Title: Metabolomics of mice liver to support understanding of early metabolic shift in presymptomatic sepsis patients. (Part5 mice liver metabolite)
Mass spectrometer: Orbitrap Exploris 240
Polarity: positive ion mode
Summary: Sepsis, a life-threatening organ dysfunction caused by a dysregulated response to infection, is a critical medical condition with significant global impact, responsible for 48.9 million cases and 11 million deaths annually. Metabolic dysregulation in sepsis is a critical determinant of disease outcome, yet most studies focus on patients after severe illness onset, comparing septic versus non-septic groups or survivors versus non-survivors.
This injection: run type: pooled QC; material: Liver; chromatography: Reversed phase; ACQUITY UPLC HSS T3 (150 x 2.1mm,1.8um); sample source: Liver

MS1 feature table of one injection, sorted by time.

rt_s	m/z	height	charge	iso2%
536	411.094	3.0e5	-	-
536	163.060	2.0e5	-	-
536	111.044	1.9e5	-	-
536	224.063	1.8e5	-	-
536	222.183	1.3e6	1	-
536	181.071	2.2e5	-	-
537	192.972	2.0e5	-	-
537	432.280	1.2e5	-	-
538	330.210	1.9e5	-	-
538	485.811	1.3e5	-	-
538	251.186	1.2e5	-	-
538	181.050	4.5e5	-	-
538	317.115	4.2e5	-	-
538	310.201	2.1e5	-	-
538	207.174	2.0e5	-	-
539	233.211	5.6e5	-	-
539	332.331	2.9e5	-	-
539	359.291	2.6e5	-	-
539	281.247	1.5e5	-	-
539	83.060	1.3e5	-	-
539	100.112	1.2e5	-	-
539	183.078	1.2e5	-	-
540	683.294	1.7e5	-	-
540	685.436	1.4e5	-	-
540	123.080	1.2e5	-	-
540	129.055	4.3e5	-	-
540	217.143	2.7e5	-	-
540	269.211	1.4e5	-	-
540	250.178	1.3e5	-	-
541	399.235	6.6e5	-	-
541	277.237	3.0e5	-	-
541	359.243	2.9e5	-	-
541	288.922	1.3e5	-	-
542	293.209	2.4e5	-	-
542	309.204	1.6e5	-	-
542	271.227	1.3e6	1	-
542	285.242	8.3e5	-	-
542	253.216	1.6e5	-	-
543	275.258	7.7e5	-	-
543	275.222	7.3e5	-	-
543	758.569	3.7e5	-	-
543	355.215	3.7e5	-	-
544	233.190	1.2e6	-	-
544	292.285	6.0e5	-	-
544	886.041	2.2e5	-	-
544	183.174	2.1e5	-	-
544	447.346	1.7e5	-	-
544	399.179	1.4e5	-	-
544	411.253	2.5e5	-	-
544	131.070	2.0e5	-	-
544	173.078	1.5e5	-	-
545	719.492	9.6e5	1	-
545	397.237	6.0e5	-	-
545	392.281	5.9e5	-	-
545	357.245	5.5e5	-	-
545	375.255	4.1e5	-	-
545	406.297	3.9e5	-	-
545	415.248	3.5e5	-	-
545	790.366	2.4e5	-	-
545	336.931	2.1e5	-	-
545	251.047	1.9e5	-	-
545	71.085	1.7e5	-	-
545	123.092	1.4e5	-	-
545	298.877	1.3e5	-	-
546	835.510	4.4e5	-	-
546	88.968	2.4e5	-	-
546	659.482	2.2e5	2	-
546	344.228	1.9e5	-	-
546	174.128	1.7e5	-	-
546	710.184	2.4e5	-	-
547	321.167	6.3e5	-	-
547	297.082	4.6e5	-	-
547	712.129	1.7e5	-	-
547	485.812	1.5e5	-	-
548	711.980	2.7e5	-	-
548	363.320	3.1e5	-	-
549	747.667	4.4e5	-	-
549	421.323	3.4e5	-	-
549	705.682	3.1e5	-	-
549	835.687	2.8e5	-	-
549	553.408	1.8e5	-	-
549	192.972	1.4e5	-	-
550	709.536	9.2e5	-	-
550	790.701	2.9e5	3	-
550	791.255	2.7e5	-	-
550	742.665	1.9e5	-	-
550	247.227	8.0e5	-	-
550	788.316	6.4e5	-	-
550	423.241	5.7e5	-	-
550	746.300	4.0e5	-	-
550	467.205	3.4e5	-	-
550	742.984	3.2e5	-	-
550	445.223	2.4e5	-	-
550	685.436	1.9e5	-	-
551	787.871	1.4e6	-	-
551	421.223	1.0e6	-	-
551	416.268	8.8e5	-	-
551	319.284	7.5e5	-	-
551	459.179	7.4e5	-	-
551	746.352	6.1e5	-	-
551	749.346	5.9e5	-	-
551	749.559	2.3e5	-	-
552	749.612	5.4e5	-	-
552	326.378	4.9e5	-	-
552	784.093	4.2e5	-	-
552	675.700	3.6e5	-	-
552	750.663	2.7e5	-	-
552	745.457	2.7e5	-	-
552	167.107	2.0e5	-	-
552	572.437	1.8e5	-	-
552	528.411	1.7e5	-	-
552	100.076	1.6e5	-	-
552	291.253	1.2e6	1	-
552	709.285	1.2e6	-	-
552	308.280	5.8e5	-	-
552	747.826	4.9e5	-	-
552	335.279	4.7e5	-	-
552	747.614	4.3e5	-	-
552	675.748	4.2e5	-	-
552	945.643	4.0e5	-	-
552	255.232	3.7e5	-	-
552	789.481	3.2e5	-	-
552	440.359	3.0e5	-	-
552	698.264	2.6e5	-	-
552	484.385	2.4e5	-	-
552	683.294	2.3e5	-	-
552	749.239	2.1e5	-	-
552	387.274	2.1e5	-	-
553	787.760	8.5e5	-	-
553	710.435	6.7e5	-	-
553	742.717	4.9e5	-	-
553	352.306	4.9e5	-	-
553	886.664	4.5e5	1	-
553	396.332	4.4e5	-	-
553	835.567	4.3e5	-	-
553	742.877	4.0e5	-	-
553	747.509	3.1e5	-	-
553	746.933	3.1e5	-	-
553	747.983	2.9e5	-	-
553	784.202	2.8e5	-	-
553	226.951	2.0e5	-	-
553	450.825	1.9e5	-	-
553	787.927	1.4e6	1	-
553	273.185	1.3e6	-	-
553	746.457	1.3e6	-	-
553	746.721	1.0e6	1	-
553	834.451	9.9e5	1	-
553	746.405	8.5e5	-	-
553	709.486	6.8e5	1	-
553	675.509	4.6e5	1	-
553	784.037	4.4e5	-	-
553	712.032	4.0e5	-	-
553	788.427	3.3e5	2	-
553	837.328	3.1e5	-	-
553	834.686	2.9e5	-	-
553	637.469	2.6e5	-	-
553	742.929	2.2e5	-	-
554	746.616	1.4e6	-	-
554	709.135	1.2e6	-	-
554	886.292	1.2e6	-	-
554	787.815	1.1e6	3	-
554	886.416	7.8e5	-	-
554	747.771	6.9e5	-	-
554	834.040	6.8e5	-	-
554	746.826	6.4e5	-	-
554	749.507	6.2e5	-	-
554	675.558	5.8e5	-	-
554	675.462	5.8e5	-	-
554	711.935	5.6e5	-	-
554	886.605	5.2e5	-	-
554	945.376	4.2e5	-	-
554	835.508	3.8e5	-	-
554	835.391	3.7e5	-	-
554	710.384	3.6e5	-	-
554	787.704	3.5e5	-	-
555	834.098	8.7e5	-	-
555	886.541	7.4e5	-	-
555	886.354	6.4e5	-	-
555	675.652	5.6e5	-	-
555	748.929	5.0e5	-	-
555	789.258	4.8e5	-	-
555	790.978	4.6e5	3	-
555	945.509	4.4e5	-	-
555	790.755	4.1e5	-	-
555	750.559	4.0e5	-	-
555	415.210	3.7e5	-	-
555	945.576	3.2e5	-	-
555	750.452	2.9e5	-	-
555	791.089	2.7e5	2	-
555	709.434	1.4e6	-	-
555	834.275	1.4e6	-	-
555	292.248	1.3e6	-	-
555	394.280	1.2e6	1	-
555	834.334	1.1e6	1	-
555	788.204	1.0e6	1	32
555	945.242	8.8e5	-	-
555	834.569	7.0e5	-	-
555	675.606	6.5e5	-	-
555	886.228	6.3e5	-	-
555	945.175	5.5e5	-	-
555	945.443	5.3e5	-	-
555	945.310	5.3e5	-	-
555	788.371	5.0e5	1	-
555	787.090	4.9e5	-	-
555	710.284	4.9e5	-	-
555	833.979	4.9e5	-	-
555	95.085	4.5e5	-	-
555	306.264	4.3e5	-	-
555	791.032	3.8e5	-	-
555	750.611	3.6e5	-	-
555	837.448	3.3e5	-	-
555	787.033	3.1e5	-	-
555	714.129	3.1e5	-	-
555	830.040	2.9e5	-	-
555	790.811	2.9e5	2	-
555	637.971	2.0e5	-	-
556	487.231	1.1e6	-	-
556	465.249	1.0e6	-	-
556	746.774	1.0e6	-	-
556	709.534	9.4e5	-	-
556	363.311	7.0e5	-	-
556	834.511	6.6e5	-	-
556	789.148	5.2e5	1	-
556	742.824	4.9e5	-	-
556	709.085	4.8e5	2	-
556	318.244	4.8e5	-	-
556	323.200	4.4e5	-	-
556	789.315	4.1e5	-	-
556	109.101	4.0e5	-	-
556	301.218	3.9e5	-	-
556	385.292	3.8e5	-	-
556	886.104	3.7e5	-	-
556	503.205	3.5e5	-	-
556	830.214	3.1e5	-	-
556	310.238	2.5e5	-	-
556	645.467	1.8e5	-	-
557	834.215	1.2e6	-	-
557	834.157	1.2e6	-	-
557	834.393	8.5e5	-	-
557	746.879	7.4e5	-	-
557	747.824	6.2e5	-	-
557	886.478	6.1e5	-	-
557	710.234	4.8e5	-	-
557	784.147	4.8e5	-	-
557	747.930	3.9e5	-	-
557	711.981	3.9e5	-	-
557	790.923	3.5e5	-	-
557	792.034	3.4e5	-	-
557	748.508	3.0e5	-	-
557	749.769	1.7e5	-	-
557	709.386	1.2e6	-	-
557	268.227	1.0e6	-	-
557	191.179	8.4e5	-	-
557	886.166	5.7e5	-	-
557	788.260	5.4e5	-	-
557	749.400	4.3e5	-	-
557	233.190	3.4e5	-	-
559	709.185	9.0e5	-	-
559	373.306	6.1e5	-	-
559	834.629	4.2e5	-	-
561	429.319	6.7e5	-	-
561	531.258	6.6e5	-	-
561	746.932	2.7e5	-	-
561	407.337	1.8e5	-	-
561	387.274	5.2e5	-	-
562	542.324	2.9e5	-	-
562	281.247	1.2e5	-	-
563	945.175	1.9e5	-	-
564	253.216	2.0e5	-	-
564	739.605	1.3e5	-	-
565	397.272	7.7e5	1	-
565	473.345	3.0e5	-	-
565	623.453	1.9e5	2	-
565	271.227	1.7e5	-	-
565	405.285	7.7e5	1	-
565	293.173	2.6e5	-	-
565	288.217	2.5e5	-	-
565	741.459	1.7e5	2	-
565	413.251	1.7e5	-	-
565	402.339	1.5e5	-	-
565	282.279	1.3e5	-	-
566	376.342	1.3e6	1	-
566	271.190	4.0e5	-	-
566	344.226	3.4e5	-	-
566	719.445	3.1e5	2	-
567	308.280	1.7e5	-	-
567	371.327	1.1e6	1	-
567	675.419	7.0e5	2	-
567	518.324	4.5e5	-	-
567	697.432	4.2e5	2	-
567	390.358	3.1e5	-	-
567	393.310	2.4e5	-	-
567	364.227	1.9e5	-	-
567	267.268	1.9e5	-	-
567	227.201	1.8e5	-	-
567	352.306	1.5e5	-	-
568	653.406	8.4e5	2	-
568	615.456	2.6e5	2	-
568	520.333	1.3e5	-	-
568	209.190	1.2e5	-	-
569	592.373	1.3e6	1	-
570	631.393	1.1e6	2	-
570	601.440	1.6e5	-	-
571	609.380	1.5e6	2	-
571	746.510	2.0e5	-	-
571	115.038	1.6e5	-	-
571	258.243	9.5e5	1	-
571	660.489	1.5e5	-	-
571	682.489	1.2e5	-	-
572	556.442	1.5e6	1	-
572	636.399	1.0e6	1	-
572	616.462	2.3e5	-	-
572	425.215	1.1e6	1	-
572	107.070	9.6e5	-	-
572	329.160	8.5e5	-	-
572	572.437	2.7e5	-	-
572	361.222	2.0e5	-	-
573	484.384	2.9e5	-	-
573	269.209	2.8e5	-	-
573	280.225	2.7e5	-	-
573	528.411	2.5e5	-	-
574	279.232	1.4e5	-	-
574	291.253	9.3e5	1	-
574	680.426	8.4e5	1	-
574	600.468	6.3e5	1	-
574	494.324	4.0e5	-	-
574	308.280	3.4e5	-	-
574	396.332	2.7e5	-	-
574	440.358	2.6e5	-	-
574	335.279	2.2e5	-	-
574	433.776	2.1e5	-	-
574	352.306	2.0e5	-	-
574	408.254	1.7e5	-	-
574	297.242	1.6e5	-	-
574	579.427	1.5e5	2	-
575	284.331	7.1e5	1	-
576	936.568	4.4e5	1	-
576	455.288	9.8e5	2	-
576	892.542	6.7e5	1	-
576	330.337	5.6e5	-	-
576	724.452	4.5e5	1	-
576	644.495	2.3e5	-	-
577	285.206	1.4e6	1	-
577	341.172	2.6e5	-	-
577	298.274	1.3e5	-	-
578	848.516	1.1e6	1	17
578	433.275	3.3e5	-	-
578	320.243	2.2e5	-	-
578	241.216	2.0e5	-	-
578	768.479	1.9e5	-	-
579	804.490	1.5e6	1	15
579	422.311	1.2e6	1	-
579	387.274	1.9e5	-	-
579	452.280	1.7e5	-	-
579	177.127	1.2e5	-	-
579	298.347	1.2e5	-	-
580	405.285	8.7e5	1	-
580	375.290	4.3e5	2	-
580	231.159	7.9e5	-	-
580	397.304	3.3e5	2	-
580	593.443	3.1e5	2	-
580	325.178	2.3e5	-	-
580	227.164	2.0e5	-	-
580	199.133	1.9e5	-	-
580	139.112	1.8e5	-	-
580	787.924	1.6e5	-	-
580	332.279	1.3e5	-	-
581	716.437	1.1e6	1	16
581	185.117	9.5e5	-	-
581	496.306	2.3e5	-	-
581	121.101	1.4e5	-	-
582	672.411	9.8e5	1	10
582	301.216	1.6e5	-	-
582	628.385	7.7e5	1	-
582	557.414	1.4e5	-	-
583	318.264	5.3e5	-	-
584	584.358	6.0e5	1	-
584	289.228	3.4e5	-	-
584	177.112	1.9e5	-	-
584	372.347	3.8e5	-	-
584	540.332	3.4e5	1	-
584	394.329	2.7e5	-	-
584	758.571	1.7e5	-	-
584	203.081	1.2e5	-	-
585	444.362	3.7e5	-	-
585	449.317	1.4e5	-	-
586	343.296	2.2e5	-	-
588	267.194	1.7e5	-	-
588	406.121	2.1e5	-	-
589	227.201	2.5e5	-	-
589	209.190	1.6e5	-	-
589	244.227	1.2e5	-	-
589	535.400	1.2e5	2	-
591	214.217	2.3e5	-	-
591	383.141	1.9e5	-	-
591	339.214	1.2e5	-	-
592	571.429	2.6e5	-	-
593	301.238	1.3e5	-	-
594	343.332	7.0e5	1	-
594	311.220	1.5e5	-	-
